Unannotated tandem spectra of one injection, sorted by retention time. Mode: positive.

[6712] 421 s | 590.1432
strong (>30%): 590.1461 572.1297
medium (5-30%): 461.0974 443.0708 428.0106 422.1086
weak (<5%): 421.0986 427.0168 515.1146 551.1545 177.0399 317.0384 299.0222 307.0957 362.0582 476.1227 569.2156 178.0342 231.0467 232.0561 233.0140 246.0700

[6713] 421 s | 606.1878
strong (>30%): 590.1461 588.1096 403.1992 477.1475 572.1398
medium (5-30%): 202.0717 443.9883 461.1004 136.0657 138.0548 148.0632 204.0985 298.1407 332.1534 344.0243 346.0448 378.0484 426.9936 443.0679 459.0596 506.1970 515.1114

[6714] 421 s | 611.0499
strong (>30%): 448.9861 606.1110 355.0806 356.0797
medium (5-30%): 70.0703 147.0696 403.1992 482.1089 606.3082 611.0444 204.0885 221.0822 237.1360 253.2378 287.0018 298.1529 300.0706 305.0648 321.9822 349.1156 350.9904 369.0254

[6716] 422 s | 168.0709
strong (>30%): 95.0633 45.0336 49.9222 81.0315 97.0813 107.0613 122.0919 150.0640
medium (5-30%): 40.9318 46.9049 47.9025 53.0407 65.9803 67.0554 68.0500 76.9733 78.0386 82.9978 84.9592 85.9283 88.8871 92.9689

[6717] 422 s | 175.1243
strong (>30%): 70.0668
medium (5-30%): 84.0819 60.0578
weak (<5%): 74.0244 116.0760 130.1047 42.0352 58.9963 68.0511 71.0478 72.0810 86.0065 98.9834 112.0908 43.0186 55.0553 73.0675 85.0499 88.0227 95.0619 96.0510 98.0669

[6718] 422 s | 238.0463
strong (>30%): 102.9870 120.9965 58.9963 104.9992 126.0538 132.0144 184.0111
medium (5-30%): 73.0327 86.0078 86.9933 114.0064 125.0727 138.0021 148.9917 42.0343 44.0506 55.0241 70.0680 74.0123 76.0244 99.0128 132.9948

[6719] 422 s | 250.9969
strong (>30%): 223.9817 196.9702
medium (5-30%): 158.9548 130.0534 70.0668 84.0446 216.0936 45.0336 56.0515 59.0514 98.0627 120.9965 156.0149
weak (<5%): 43.0158 68.0534 73.0327 85.0123 86.0639 86.9750 96.0428 102.9927 104.0795

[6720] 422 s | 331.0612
strong (>30%): 225.0620 207.0506 269.0543 163.0562 223.9838 98.9862 128.0037 251.0465 70.0680 123.0612 126.0270 153.0380 181.0719 195.0479 243.0724 287.0686
medium (5-30%): 56.9674 84.0819 108.0159 109.9997 136.0723 138.0235

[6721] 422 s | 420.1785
strong (>30%): 104.1096 258.1211 97.0301
medium (5-30%): 184.0760 287.0567 43.9788 71.0727 76.0158 82.9466 97.9960 98.9862 103.8775 106.8927 116.0744 125.0036 127.0958 129.1063 169.0248 171.7913 179.0597 181.0605 186.1276

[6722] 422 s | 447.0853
strong (>30%): 112.0536
weak (<5%): 324.0713 97.0301 220.0471

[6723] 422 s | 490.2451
strong (>30%): 490.2434
medium (5-30%): 112.0536 375.2176 241.1393 357.2026 264.0455
weak (<5%): 273.1314 201.0941 374.1784 265.0513 115.0908 361.0750 455.2168 322.1690 184.0817 324.0789 431.1947 446.2272 70.0668 74.0643 113.0779 379.0932

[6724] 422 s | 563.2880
strong (>30%): 490.2497 563.2900
medium (5-30%): 204.0946 375.2176 222.1011 357.2105 184.0779 241.1284 255.1133 258.0623 264.0432 316.1284 322.1816 446.1945 448.2452 455.1838 545.2878
weak (<5%): 163.0760 168.0724 173.1053 186.0777 200.1108

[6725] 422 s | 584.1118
strong (>30%): 97.0314 405.0302
medium (5-30%): 274.9810 307.0442 292.9922
weak (<5%): 227.0736 177.0007 209.0554 563.2933

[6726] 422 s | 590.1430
strong (>30%): 590.1464
medium (5-30%): 572.1368 461.0887 443.0829 428.0196
weak (<5%): 97.0314 427.0142 405.0302 296.0915 317.0386 554.1349 299.0127 362.0691 515.0958 584.2073 227.0736 249.0553 274.9926 278.0846 286.1550 292.9922 330.0337

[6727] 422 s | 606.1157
strong (>30%): 588.1100 590.1362 403.1966 461.0917 477.1324 572.1334
medium (5-30%): 344.0375 443.9886 459.0569 202.0798 204.0926 217.0884 298.1482 427.0026 442.9764 590.3069 173.8809 184.0855 186.0931 209.0940 235.1083 262.0647

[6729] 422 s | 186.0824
strong (>30%): 84.0459 96.0455 60.0589 70.0680 80.0527 98.0641 127.0118 138.0566 43.0204 68.0511 71.0727 73.9894 83.0106 84.9968 86.0978 88.1071 97.0328 106.0675 109.0305 111.0546 123.0722 125.0743

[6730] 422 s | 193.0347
strong (>30%): 56.0494 59.0471 85.0408 86.9907 119.0611 122.0872 147.0646 102.8829 105.0712 129.0217 134.0813 148.0753 42.0407 72.9054 77.0399 77.9716 124.8591 126.0191 130.0582 131.0811 131.8466 132.0322

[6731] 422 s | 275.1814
strong (>30%): 84.0459 129.1031
medium (5-30%): 83.0644 56.0504 130.0967 147.1192 239.1574 257.1691 76.0207 80.0477 101.0777 102.0592 109.0554 112.0238 131.0458 142.0364 155.0404 157.0998 247.1870 53.0458 81.0226 85.0447

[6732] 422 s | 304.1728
strong (>30%): 84.0471 175.1248 70.0692 102.0550 123.0550 304.1746
medium (5-30%): 112.0937 116.0790 130.0887 184.0817 227.1096 269.1281 60.0578 81.0492 85.0460 111.1212 113.0719 129.0728 156.0693 158.0966 169.0613 173.1035

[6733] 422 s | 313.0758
strong (>30%): 198.0446 156.0342 271.0682 42.9246 91.0613 98.0600 110.0734 112.0759 113.0420 114.0529 124.0908 130.0582 136.0674 138.1045 140.0236 142.0531 149.0311 159.0576 164.0825 167.0464 179.0427 180.0257

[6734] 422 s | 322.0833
strong (>30%): 155.0876 181.0662
medium (5-30%): 256.1019 182.0755 156.0939 84.0471 153.0710 109.0774 130.0566 154.0777 113.0391 135.0594 322.0807
weak (<5%): 107.0642 110.0527 183.0820 212.1084 238.0937 304.0717 70.0680 83.0606 100.0419

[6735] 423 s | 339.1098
strong (>30%): 181.0681 155.0859
medium (5-30%): 256.0997 182.0774 131.0474 85.0408 156.0956 153.0693 109.0774
weak (<5%): 257.1082 154.0759 239.0988 199.0764 247.0478 322.0782 183.0801 135.0594 211.0250 84.0484 130.0550 210.0910 304.0692

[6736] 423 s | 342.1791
strong (>30%): 97.0301
medium (5-30%): 70.0668 113.0391
weak (<5%): 245.1231 155.0859 69.0354 227.0736 181.0662 256.0952

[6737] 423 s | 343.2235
strong (>30%): 72.0822 97.0301 98.0335
medium (5-30%): 70.0680 255.1560 246.1275
weak (<5%): 175.1229 343.2221 113.0391 114.0379 116.0775 141.1033 228.0870 240.2454 245.1253 44.0497 56.0515 57.0576 71.0632 98.9862 112.0908 128.1230

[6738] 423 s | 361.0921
strong (>30%): 296.0915 136.0658 195.0852
medium (5-30%): 278.0916 97.0314 167.0500 177.0699 254.1311 72.0845 84.0819 86.0965 128.0387 129.0983 134.0601 152.0417 203.0479 210.0706 217.0719 237.1037 251.0799 269.1396 279.0627

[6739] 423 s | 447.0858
strong (>30%): 112.0536
medium (5-30%): 324.0738
weak (<5%): 97.0301 220.0408

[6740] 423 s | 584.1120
strong (>30%): 97.0314 405.0217
medium (5-30%): 112.0521 274.9810 292.9946 307.0417
weak (<5%): 227.0736 176.9989 113.0391 209.0635 289.0269 324.0814

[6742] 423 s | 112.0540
strong (>30%): 95.0262 67.0301 69.0483 82.0479
medium (5-30%): 40.0181 43.0628 52.0251 54.0340 56.0841 61.9236 68.0140 68.9000 71.0300 83.0631 94.0438 51.9015 57.9870 60.9081 69.9939 74.9888 76.0219 78.9450

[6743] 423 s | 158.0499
strong (>30%): 72.0821 83.0605 110.0718 112.0803 70.0668 84.0664 42.0352 56.0536 56.9663 68.0499 82.0543 85.0706 93.0447 111.0827
medium (5-30%): 43.0176 44.0515 55.0365 69.0342 81.0441 91.9566 94.0465 95.0564

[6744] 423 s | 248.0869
strong (>30%): 137.0659 136.0690 138.0581 84.0497 101.0296
medium (5-30%): 43.0186 97.0314 98.9847 102.0563 149.0653 55.0188 56.0462 57.0342 69.0331 72.0905 73.0350 87.0549 115.0410 130.0565 148.0701 150.0605 184.0663

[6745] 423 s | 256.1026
strong (>30%): 123.0596 84.0497 107.0656 109.1067 153.0727 181.0699 41.0407 45.0458 57.0703 83.0682 86.0495 98.9806 110.0733 116.0729 122.0639 124.0610 127.0894 135.0610 136.0608 137.0708 138.0697 140.9113

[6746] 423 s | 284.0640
strong (>30%): 126.0538 136.0657 110.0733 84.0484 81.0339 89.0621 98.0627 108.0494 145.0553 168.0759 210.0990 225.1357 228.1124
medium (5-30%): 80.0565 83.0541 94.0683 100.0404 101.9726 109.0319 112.0818 124.0719 135.0300

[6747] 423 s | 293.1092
strong (>30%): 132.0676 160.0659
medium (5-30%): 88.0398 86.0638 114.0573 60.0469 70.0668 74.0643 104.0694
weak (<5%): 56.0493 84.0458 102.0620 136.9326 43.9201 89.0409 90.0449 93.0678 126.0238 130.0501 134.0421 136.0657 138.0631

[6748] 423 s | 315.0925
strong (>30%): 182.0489 257.0811 70.0656 239.0704
medium (5-30%): 97.0286 138.0581 160.0605 72.0809 132.0757 211.0759 84.0832 114.0588 129.1047 136.0394 137.1103 154.0166 156.0288 183.0914 225.0935 256.0748
weak (<5%): 116.0744 127.0751

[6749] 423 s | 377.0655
strong (>30%): 315.0946 182.0584 84.0793 175.1265 183.0153 237.1035 312.0783
medium (5-30%): 70.0727 88.0438 116.0517 129.1062 138.9678 140.1516 165.1011 193.0372 225.9736 239.0704 245.0680 257.0878 268.1535 270.0555 298.0655

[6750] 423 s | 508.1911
strong (>30%): 173.0960 156.0710 361.1309
medium (5-30%): 233.0677 344.1077 308.1039 508.1909 433.1431 84.0445 179.0483 232.0860 343.1256 379.0820 416.1270 82.0645 128.0751 184.0835 189.0397 256.0995 259.0814 298.0946 490.1809

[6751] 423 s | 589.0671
strong (>30%): 427.0081
medium (5-30%): 286.1525 296.9674 314.1523 173.0978 276.1707 347.0416
weak (<5%): 72.0821 215.0782 249.0508 258.1728 314.9724 361.1416 375.2473 443.1921 113.0868 129.1047 147.1174 200.9525 233.0655 277.7634 283.9624

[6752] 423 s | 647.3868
strong (>30%): 647.3897 444.2875
medium (5-30%): 589.3099 329.2272 129.1078 427.0081 244.1602 323.0877 442.9673
weak (<5%): 84.0819 156.9976 198.7690 201.1239 204.0965 220.0678 226.0750 245.0680 286.1548 320.1766 332.8454 346.0579 348.0791

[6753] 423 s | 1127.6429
strong (>30%): 1127.6487
medium (5-30%): 647.3969
weak (<5%): 90.1169 238.8314 248.2530 329.2400 366.4006 403.8316 413.2451 444.3053 461.1880 622.5869 676.7399 767.5688 826.5341 1110.6061 1113.1366 1124.1686 786.3284 791.1002 795.0500 795.8507

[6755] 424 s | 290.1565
strong (>30%): 70.0668 72.0845 71.0549 88.0424 97.0328 114.0588 116.0744 130.0517 150.0760 175.1284 187.0662 242.2688 273.1335
medium (5-30%): 60.0578 85.0421 111.0456 112.0937 113.0330 123.0627 124.0923 125.0711 140.0518

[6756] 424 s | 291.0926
strong (>30%): 88.0411 130.0565
medium (5-30%): 74.0268 134.0519 116.0396 84.0832 43.0176 70.0303 60.0578 99.0589 124.0923 129.1015 158.0435 176.1323 186.1255 204.1427
weak (<5%): 55.0386 58.0684 71.0525 85.0317 87.0405 97.9959

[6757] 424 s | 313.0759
strong (>30%): 88.0372 91.0573 95.0605 149.0242 156.0306 85.0784 127.0767 138.0796 155.0455 179.1329 180.9772 198.0939 223.1264 248.0714 295.0717 195.0124 196.7946 197.1377 204.1507 205.2486 207.7832 213.9338

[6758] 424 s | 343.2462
strong (>30%): 72.0821
medium (5-30%): 98.0335 97.0300 70.0668
weak (<5%): 175.1303 343.2480 326.1896 115.0878 123.0565 141.1099 229.1345 255.1536 42.0379 56.0504 113.0330 114.0393 136.0706 140.0917 215.1462 325.1979

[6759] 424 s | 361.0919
strong (>30%): 296.0962
medium (5-30%): 278.0868 136.0640 167.0499 72.0833 152.0347 251.0753 195.0811 70.0656 71.0750 91.0559 98.0349 123.0612 177.0680 205.0654 214.0222 217.0593 221.0655 232.0432 269.1394 279.0884 283.1057

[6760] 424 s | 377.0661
strong (>30%): 257.0856 279.0766 312.0634 55.0188 84.0793 123.9968 124.9784 129.1126 134.0486 136.0427 148.0598 157.1050 175.1191 177.0736 183.0058 185.2025 186.0489 193.0314 203.0418 204.1367 240.1559 259.1515

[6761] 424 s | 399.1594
strong (>30%): 250.1009
medium (5-30%): 136.0657 97.0314 102.0578 56.0504 70.0703 100.0770 122.0763 145.0299 228.1930 298.1043 302.1435 340.9319
weak (<5%): 61.0146 69.0354 71.0881 74.0510 86.0977 101.0706 123.0596 163.0525 181.1171

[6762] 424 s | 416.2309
strong (>30%): 301.1988 416.2331 204.1407 185.0955
medium (5-30%): 147.1157 129.1078 70.0692 213.0898 270.1202 84.0845 85.1043 101.0621 130.0918 186.0968 234.0900 244.1734 250.0965 252.1164 255.1603 319.1414 353.1976 398.2422

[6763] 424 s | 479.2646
strong (>30%): 479.2650 276.1800
medium (5-30%): 364.1578 232.1503 259.1606 70.0703 126.0538 147.1157 258.1638 301.2037 346.0448 359.2185 416.2475 446.0577 461.2513
weak (<5%): 60.0447 86.0964 129.1031 133.0984 138.0581 144.0769 145.0417

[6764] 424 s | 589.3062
strong (>30%): 427.0081 589.2997
medium (5-30%): 479.2681 276.1613 286.1596 296.9674 314.1448 347.0338 375.2473 495.0531 572.1331 68.9222 130.0982 147.1208 204.0885 215.0720 258.1435 292.0474 314.9499 328.1062 329.0258 364.1605

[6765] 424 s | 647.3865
strong (>30%): 647.3862 444.2993
medium (5-30%): 129.1031 589.3031 244.1712 329.2272
weak (<5%): 204.0905 324.0534 346.0553 400.2697 527.3389 629.3732 86.0990 227.1497 328.0400 393.2212 427.0139 442.9377 444.0239 500.9146 532.2881 596.9768

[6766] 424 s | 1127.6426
strong (>30%): 1127.6393
medium (5-30%): 647.3862
weak (<5%): 444.3112 110.1323 129.1078 214.0099 345.2218 359.0481 402.8494 487.9153 559.3408 686.1426 707.0659 804.1863 1006.6027 1064.4435 1095.9485 1110.5732 1124.0931 1125.6156 760.5298 763.1559

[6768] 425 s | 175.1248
strong (>30%): 70.0668
medium (5-30%): 60.0578 116.0744
weak (<5%): 130.1031 42.0343 43.0296 71.0537 72.0809 84.0871 86.0052 88.0240 98.0641 101.0184 112.0892

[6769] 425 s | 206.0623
strong (>30%): 70.0692 82.9965 86.0964 84.0484 108.0465 111.0057 130.0966 150.0777 58.0342 60.0622 71.0454 74.0281 99.0435 124.0297 131.0522 148.0531 149.0654
medium (5-30%): 43.0232 44.9798 51.9856 132.8425 133.0450

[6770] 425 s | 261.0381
strong (>30%): 84.0871 129.1047 141.1066 171.9737 58.9952 85.0706 88.0161 98.9582 105.1101 110.9776 123.0425 127.9893 130.0966 139.0524 147.1208 155.0754 157.0980 158.0295 163.0795 164.0915 168.0159 185.0439

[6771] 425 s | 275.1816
strong (>30%): 129.1063 84.0819 83.0631 130.0886 239.1552 257.1781
medium (5-30%): 147.1157 258.1549 101.0735 102.0521 142.0330 195.1205 241.1305 243.0548 67.0531 80.0552 85.0071 87.0300 96.0428 98.9708 115.0486 116.0184

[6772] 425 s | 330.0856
strong (>30%): 285.0601 201.0383 312.0710 313.0599 255.0527
medium (5-30%): 98.9890 152.0399 184.0073 237.0366 256.0412 273.0640 278.0916 98.0252 144.0179 151.0521 186.1256 198.1059 205.0594 251.0777 279.0627 44.0515 70.0727

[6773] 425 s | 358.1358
strong (>30%): 123.0550 143.0380 358.1381 243.1074
medium (5-30%): 244.1757 155.0526 225.0999 341.1060 70.0704 84.0832 126.0017 130.0886 138.0235 147.1191 184.0816 255.0639 285.0624 313.1220 314.1475 59.9392 110.0276 116.0835

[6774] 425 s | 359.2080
strong (>30%): 244.1735 70.0657 123.0534 84.0819 129.0935 130.0918 143.0347 185.1051 226.1596 231.1130 254.1781 341.1293
medium (5-30%): 72.0511 81.0327 83.9441 97.0383 98.0599 101.1116 110.0689 112.0878 120.0815 144.0365

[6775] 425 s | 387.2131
strong (>30%): 272.1776 387.2137 70.0645 254.1691 136.0641 157.1156 231.1066 370.1955
medium (5-30%): 60.0633 112.0922 116.0699 129.1095 140.0801 169.1051 175.1266 195.1244 328.1623 346.0476 97.8847 98.0627 101.0975 123.0550

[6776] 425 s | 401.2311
strong (>30%): 384.1970 272.1822 245.1253 254.1691 70.0692 175.1285 102.0564 136.0674 157.1104 195.1185 255.1671 342.1892 383.2142 112.0878 116.0729 126.0601 206.0528 250.1121 252.1031 366.1990
medium (5-30%): 148.0582 155.0859

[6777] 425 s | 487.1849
strong (>30%): 416.2390 226.1258 129.1047 326.2049 470.2503
medium (5-30%): 355.1708 243.1578 367.1409 337.1643 354.1915 358.1274 237.1448 372.1964 383.2087 398.2312 70.0668 84.0806 212.1513 244.1669 381.2112 399.2218 453.2219

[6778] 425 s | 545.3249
strong (>30%): 545.3271 487.2731
medium (5-30%): 438.7155 470.2594 527.3294 528.3013 70.0668 120.0830 129.1079 326.1897 358.1381 416.2419 458.2773 509.1072
weak (<5%): 51.0797 157.1403 177.0007 180.0936 184.0683 198.0901 199.1497 222.2624

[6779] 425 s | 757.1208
strong (>30%): 604.0543 348.0767 250.1077 136.0641 545.3337 622.0578
medium (5-30%): 508.0296 184.0855 232.0904 428.0661 544.7825 545.2090 73.9966 76.0109 129.0919 312.0536 347.0077 347.1936 369.3010 405.6554 410.0290 440.2534

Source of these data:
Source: Homo sapiens
Acquired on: ABI Sciex 6600 TripleTOF
Genotype: YEATS7 knockdown
Strain: MCF-7
Material: breast cancer cells
Run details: chromatography: Reversed phase; ACQUITY UPLC BEH Amide (100 x 2.1mm,1.7um); sample source: MCF-7 cell
Dataset: Untargeted metabolomic profile in control and YEATS4 knockdown MCF-7 cells
Repository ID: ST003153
